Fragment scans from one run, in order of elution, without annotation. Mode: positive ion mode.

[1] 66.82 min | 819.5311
184.0735	100
185.0771	22
186.0783	11
322.0131	6
95.0854	5
125.0001	5
109.1013	5
146.9818	4

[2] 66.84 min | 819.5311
463.4965	100
445.5194	52
760.7079	33
801.9895	29
321.9507	17
634.7917	14
802.7078	13
759.7870	10
183.9979	9
185.0970	5
763.8779	4
800.8784	4
775.6450	4
790.7158	4
678.7243	4
784.1347	3
761.7271	3
548.5415	3

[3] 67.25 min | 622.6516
622.6425	100
323.3310	18
267.2684	14
270.3158	9
604.6376	8
326.3782	6
450.5035	1
298.3105	1
356.3880	1
295.2992	1
300.3271	1
97.1010	1
282.3164	1
298.3460	1
366.4058	1

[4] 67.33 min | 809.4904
435.5230	100
750.7428	51
340.0466	16
749.7216	12
792.5768	12
791.9162	5
626.8090	5
184.0525	3

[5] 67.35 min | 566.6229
549.6818	100
548.7942	16
267.2733	5
153.1346	4
300.3715	4
139.0397	3

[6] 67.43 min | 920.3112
221.0844	100
225.0430	76
149.0449	50
239.0950	42
281.0511	36
299.0618	35
295.1031	22
207.0324	13
355.0700	12
167.0554	9
184.0735	9
369.1217	8
147.0657	8
209.0117	5
285.0099	4
341.0172	3
313.1137	3

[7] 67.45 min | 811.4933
751.6677	100
752.6685	48
417.5115	28
419.5129	23
184.0951	17
627.7480	14
793.6945	10
340.0249	8
628.7097	8
794.6057	7
341.9990	4
792.9385	4
341.1490	3

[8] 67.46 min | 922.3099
221.0844	100
225.0430	84
149.0449	61
239.0950	42
281.0511	33
299.0618	31
222.0849	22
295.1034	21
226.0434	18
223.0809	17
227.0387	13
207.0325	13
301.0590	11
300.0621	11
282.0519	11
167.0555	10
283.0488	9
240.0957	9

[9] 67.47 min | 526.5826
507.8191	100
508.8048	4

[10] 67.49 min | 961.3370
943.7684	100
944.8718	62
925.7383	16
926.8306	13
901.8796	7
900.8352	7
875.6588	6
902.9418	4
876.7605	4

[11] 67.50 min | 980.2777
359.0283	100
355.0703	98
281.0511	92
299.0619	86
221.0844	84
149.0448	81
341.0179	73
225.0434	70
415.0367	40
239.0950	36
285.0104	35
429.0887	30
344.9762	21
400.9812	18
147.0653	17
167.0555	13
266.9982	13
207.0317	12

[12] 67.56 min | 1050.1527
525.5799	100
526.5830	53
524.5766	51
527.5864	3

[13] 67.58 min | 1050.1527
525.6941	100
524.7869	59
526.6353	44

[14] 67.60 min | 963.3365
655.6147	100
945.9042	30
347.2845	28
291.2239	26
946.9578	6
329.3220	4
945.1000	4

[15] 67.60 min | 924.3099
184.0735	100
225.0430	56
221.0848	48
149.0451	44
146.9816	32
227.0391	18
239.0960	18
222.0852	18
226.0430	18
223.0809	17
301.0597	15
299.0620	13
151.0411	13
281.0518	12
263.9987	11
655.6238	10
283.0477	10
104.1064	10

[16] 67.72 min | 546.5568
322.3565	100
294.3241	80
529.4930	67
473.5362	56
321.3278	51
293.2776	47
528.5888	29
531.6995	12
295.3034	8
278.3165	6
530.3044	5
486.4696	5
490.5344	5
502.7462	4
472.3419	3
292.3244	3

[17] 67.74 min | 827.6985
184.0119	100
809.8787	41
768.7876	9
767.7166	7
810.8093	4
809.0356	3

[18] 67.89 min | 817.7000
183.9989	100
184.9922	28
799.8164	26
186.0054	8
758.6594	4

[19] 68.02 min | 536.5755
519.3867	100
518.7043	72
503.2155	29
280.9532	26
520.1957	12
299.1739	8
527.9525	7
504.3042	6
282.0793	5
494.7050	5

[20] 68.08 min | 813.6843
184.0174	100
795.8604	23
753.7447	15
754.7198	6

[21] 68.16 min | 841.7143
184.0299	100
823.8216	40
782.8569	8
794.7975	7
783.7564	5
781.8207	5
764.7318	4
824.8063	3

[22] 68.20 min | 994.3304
221.0843	100
225.0429	78
149.0448	51
239.0950	41
281.0509	37
299.0616	37
295.1030	17
207.0323	14
355.0698	13
167.0555	9
147.0654	8
209.0117	6
285.0096	5
369.1226	5
184.0731	4
359.0266	3

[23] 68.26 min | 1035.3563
524.6864	100
525.6598	90
1017.0388	71
511.6119	49
430.4767	37
1018.1014	33
992.1337	30
627.5693	30
725.6282	27
768.7010	26
1024.0573	21
1026.9669	18
975.9016	18
1000.0980	18
741.7305	16
780.7698	16
974.9736	15
887.0312	14

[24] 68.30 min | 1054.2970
355.0700	100
221.0843	77
281.0511	72
299.0618	65
149.0448	57
359.0284	54
225.0430	49
341.0175	46
285.0095	36
415.0367	35
239.0949	31
344.9760	16
400.9833	16
429.0873	11
167.0554	10
147.0655	9
207.0327	8
266.9991	8

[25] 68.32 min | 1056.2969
149.0448	100
355.0701	99
221.0844	97
299.0615	82
281.0511	78
225.0432	71
341.0179	58
359.0281	53
356.0690	42
285.0100	42
239.0953	39
357.0672	35
415.0376	28
342.0185	23
282.0529	23
400.9851	22
361.0297	20
301.0603	20

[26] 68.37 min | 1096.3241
1078.2129	100
1036.2317	83
1079.1635	58
1034.2841	54
490.4030	39
1060.3838	29
1035.5334	27
491.5082	26
994.1620	25
1021.0826	21
1008.1711	21
1036.9005	21
1038.1818	20
735.9944	20
910.1461	18
487.3666	17
1039.0000	16
786.8895	15

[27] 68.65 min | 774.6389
184.0220	100
756.8850	9
538.7180	4
755.8964	4

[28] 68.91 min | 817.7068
184.0050	100
799.8535	28
184.9927	23
186.0232	8

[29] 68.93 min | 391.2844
148.9571	100
279.1531	100
113.0476	29
166.9611	26
261.0880	16
373.4381	4

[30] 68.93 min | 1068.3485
225.0430	100
221.0844	95
149.0449	74
239.0952	40
299.0616	39
281.0511	39
222.0849	22
207.0322	16
226.0423	16
282.0513	15
167.0553	15
300.0625	13
209.0124	11
285.0108	10
147.0652	9
240.0946	7
208.0335	5
355.0710	5

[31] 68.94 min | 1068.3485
221.0843	100
225.0430	88
149.0448	49
239.0950	40
281.0511	37
299.0617	36
295.1031	16
355.0699	13
207.0322	12
167.0555	8
147.0652	7
209.0116	7
369.1229	6
285.0091	6
341.0156	4
359.0289	3

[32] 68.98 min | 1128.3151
221.0844	100
355.0703	88
149.0449	82
281.0512	79
359.0287	69
299.0619	69
341.0177	69
225.0431	66
285.0100	47
239.0950	46
356.0701	38
342.0185	26
415.0370	25
360.0289	24
300.0622	24
282.0517	23
429.0876	19
400.9855	19

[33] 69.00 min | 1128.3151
355.0702	100
221.0845	91
359.0287	73
299.0619	67
149.0450	66
225.0432	64
281.0513	63
341.0178	61
285.0099	41
239.0952	36
415.0372	30
429.0885	20
344.9768	17
400.9849	16
266.9991	16
167.0557	11
207.0322	10
147.0656	10

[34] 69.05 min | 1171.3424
837.9857	100
1153.1599	89
919.9171	72
546.5992	48
567.6871	41
1027.2433	40
778.8055	35
980.7531	35
1032.0576	32
544.4626	29
532.4418	29
1154.2708	28
1070.0801	27
609.9517	25
415.0440	25
421.3592	25
434.7300	24
610.6301	24

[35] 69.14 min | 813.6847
184.0121	100
795.8893	34
753.7255	14
754.7362	9
755.8507	3
795.0803	3

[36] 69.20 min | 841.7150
183.9919	100
823.8513	39
782.9212	14
783.8896	9
782.0089	6

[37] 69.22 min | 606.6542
589.6849	100
588.7550	80
551.4396	52
284.3177	24
495.4613	14
598.2753	11
570.7240	9
546.4044	8
282.3161	8
562.7216	8
350.4318	8
574.6496	7
571.6735	7
548.5157	6
368.4533	6
564.6784	6
352.3463	6
547.4410	5

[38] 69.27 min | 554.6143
536.2888	100
297.9261	48
296.9323	26
535.5518	12
302.0525	4

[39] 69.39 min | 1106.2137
553.6536	100
552.9974	84
554.4075	29

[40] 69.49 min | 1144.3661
592.7543	100
369.1818	90
295.0260	86
281.0633	82
296.1100	68
370.1488	65
371.1823	54
552.9894	33
1126.2877	30
518.4673	25
299.0522	24
546.4582	22
283.2240	20
297.0923	18
937.0363	18
891.6548	18
266.9303	17
909.7086	16

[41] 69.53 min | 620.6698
284.3353	100
603.8535	15
602.8329	14

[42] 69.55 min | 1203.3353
429.2351	100
430.1243	58
355.1381	49
281.1197	46
356.0905	38
503.1204	35
650.8771	32
341.0259	31
651.7958	28
504.2834	26
299.0915	20
282.0964	19
358.9952	17
342.0069	16
552.7659	14
598.6028	14
1186.1495	12
415.1222	11

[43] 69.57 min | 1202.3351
429.1657	100
355.1263	56
650.8615	52
503.1725	39
281.0844	37
341.1210	25
325.0110	17
1184.2838	11
1185.3481	10
359.1313	10
299.0799	10
267.0433	9
415.1686	9
327.0330	8
285.0341	6
265.1215	5
552.7754	5
345.1984	4

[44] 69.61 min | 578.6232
560.7192	100
561.6707	57
312.3387	24
298.3355	13
239.2174	13
518.7482	12
295.3136	11
294.3576	11
559.7187	10
296.2955	9
270.3102	8
322.3509	8
520.7228	7
549.8493	7
396.6588	6

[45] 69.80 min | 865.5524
805.8004	100
806.7695	77
807.7268	36
847.9319	23
339.9996	15
552.7869	14
848.7923	13
804.8416	10
846.8372	7
780.7572	6
184.1288	5
681.8333	5
808.9534	4
682.9269	4

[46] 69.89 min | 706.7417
184.0733	100
632.7116	4
123.1169	3
109.1009	3

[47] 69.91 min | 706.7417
671.8298	100
689.8289	36
688.8290	18
653.8611	15
184.0657	8
670.9218	6
648.8185	6
632.9059	4
674.8945	4
688.0806	3
575.8790	3
580.4944	3

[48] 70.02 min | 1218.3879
370.2743	100
369.1697	98
610.6952	92
281.0270	90
1200.3948	85
665.8702	75
611.6829	57
553.8065	57
295.0736	56
552.8857	55
371.3333	54
1158.2905	46
591.5568	38
664.8685	37
297.1369	37
1160.7192	34
1201.4055	34
443.2785	32

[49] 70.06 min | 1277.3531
355.0781	100
429.1588	81
430.1387	44
341.0435	42
281.0166	41
356.0728	35
431.2230	34
357.1422	30
503.2325	22
324.9831	19
504.2340	17
505.2752	16
342.0660	15
1261.3644	14
282.1779	14
326.9723	13
359.1065	13
343.0872	12

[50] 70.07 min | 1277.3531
355.0448	100
429.1300	82
341.0772	47
356.1217	41
280.9879	35
430.2089	35
503.2276	31
504.2014	25
1241.9917	20
326.9773	17
325.0207	13
1260.3442	13
1259.2312	11
369.2391	10
359.0676	9
1224.2631	9
281.9875	9
342.0900	9

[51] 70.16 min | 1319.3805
1301.4221	100
1259.2388	53
1283.4329	52
1302.3241	44
1259.9844	44
741.9233	35
708.7736	35
681.8913	35
710.1476	34
684.9271	31
1275.0084	31
1232.6080	30
707.8181	30
1063.4276	30
931.1373	28
1092.6461	26
710.9112	25
1174.5681	23

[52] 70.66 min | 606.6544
588.7238	100
589.7277	54
551.3229	32
298.2971	28
300.3305	27
354.3256	24
546.6528	10
548.4760	9
266.3297	8

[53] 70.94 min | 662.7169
340.4032	100
284.2777	14
645.8288	9
644.7753	8
607.4785	5

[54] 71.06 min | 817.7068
183.9861	100
799.7264	37
184.9660	22
186.0412	8

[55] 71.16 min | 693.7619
676.7829	100
675.5897	20
153.1652	4

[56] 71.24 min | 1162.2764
581.6430	100
582.6457	65
580.6397	44
583.6484	10

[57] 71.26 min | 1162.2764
581.8306	100
580.9626	56
582.7074	46

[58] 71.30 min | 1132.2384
581.6429	100
552.6086	98
580.6393	96
553.6118	90
296.3315	8

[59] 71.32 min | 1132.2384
580.7817	100
552.7399	93
581.7374	56
553.7038	48

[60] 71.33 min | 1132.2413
580.6394	100
552.6086	97
296.3315	28
581.6432	24
553.6119	21
324.3630	8
562.6287	7
534.5983	6
268.3003	4
352.3943	4
300.3263	3
297.3349	3

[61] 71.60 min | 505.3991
487.4946	100
488.5013	21
497.3734	20
445.1911	14
447.4388	13
463.0706	12
351.3996	8
373.4194	7
343.1158	7
211.0541	6
448.4527	6
405.3746	6
429.7082	5
461.7698	5
375.3847	5
123.1424	5
227.1962	5
417.1980	5

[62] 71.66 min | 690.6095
340.3575	100
312.3260	61
284.2941	6
368.3897	6
354.3732	4
97.1008	4
184.0732	3

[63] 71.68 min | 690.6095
340.3930	100
312.3484	65
672.9427	34
673.8979	25
370.4453	17
371.4548	8
549.5795	6
663.0453	6
369.4329	5
655.0010	4
631.7216	4
671.9556	4
681.5463	4
522.5512	4
662.1796	3
644.9270	3
590.7560	3

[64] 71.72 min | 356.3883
339.3942	100
296.1171	30
286.2169	16
268.0793	15
270.0863	15
267.1258	14
340.2766	12
314.3733	11
175.1552	9
298.3239	8
283.2752	6
282.2541	6
321.3809	6
297.2311	5
326.2599	5
153.1176	5
196.2223	5
285.0765	5

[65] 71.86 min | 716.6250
370.3810	100
371.3698	52
369.3747	49
699.7059	34
698.8239	10
697.7697	3

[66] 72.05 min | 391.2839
148.9467	100
279.1201	96
113.0825	26
166.9494	24
261.0638	16
373.3946	4

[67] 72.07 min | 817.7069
183.9933	100
799.8878	29
185.0095	26
186.0193	10
799.2404	8
581.7618	5

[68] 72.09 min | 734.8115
717.8726	100
716.9725	22
184.1053	12
536.7042	6
715.7886	4
195.1090	3

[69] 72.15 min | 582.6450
563.7551	100
564.7468	15

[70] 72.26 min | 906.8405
605.6169	100
607.6658	81
606.6606	77
604.6243	70
889.9434	29
633.6680	26
580.6306	25
581.6204	22
603.6883	18
608.6753	17
632.6133	17
635.7698	16
579.6530	15
609.7191	13
634.7224	12
577.6271	11
889.0864	10
578.6041	8

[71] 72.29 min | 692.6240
184.0738	100
356.3883	99
384.4224	34
216.0011	32
225.8528	31
502.0800	30
203.1957	30
238.2071	29
144.0287	29
366.4112	29
515.9092	28
258.0938	27
97.0405	24

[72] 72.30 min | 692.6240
675.8290	100
370.4036	27
674.8365	23
369.4130	14
371.4542	13
356.3941	13
674.0400	7
562.7339	4
633.0071	4
646.8619	4
538.7609	3
580.7682	3

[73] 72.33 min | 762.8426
762.8434	100
506.5663	11
534.5980	6
744.8335	5
184.0737	4
507.5694	3
745.8372	3
535.6006	2
510.5618	1
492.5514	1
296.3320	1
450.5039	1

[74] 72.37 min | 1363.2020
736.8152	100
1345.3418	83
1344.4468	66
738.9131	59
724.8463	43
1300.5338	39
1319.4042	25
760.8436	24
1152.9659	24
1302.0438	22
754.8679	20
1167.1487	19
756.9431	19
1327.5612	18
1304.6808	18
750.8855	18
1275.4254	18
751.7406	17

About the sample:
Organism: Homo sapiens
Acquired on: LTQ Orbitrap Velos
This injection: material: primary lung fibroblasts; time: 0 h; treatment: mock infection (no virus); method: lipidomics LC-MS/MS, positive mode, HSS T3, LTQ Orbitrap Velos
Study: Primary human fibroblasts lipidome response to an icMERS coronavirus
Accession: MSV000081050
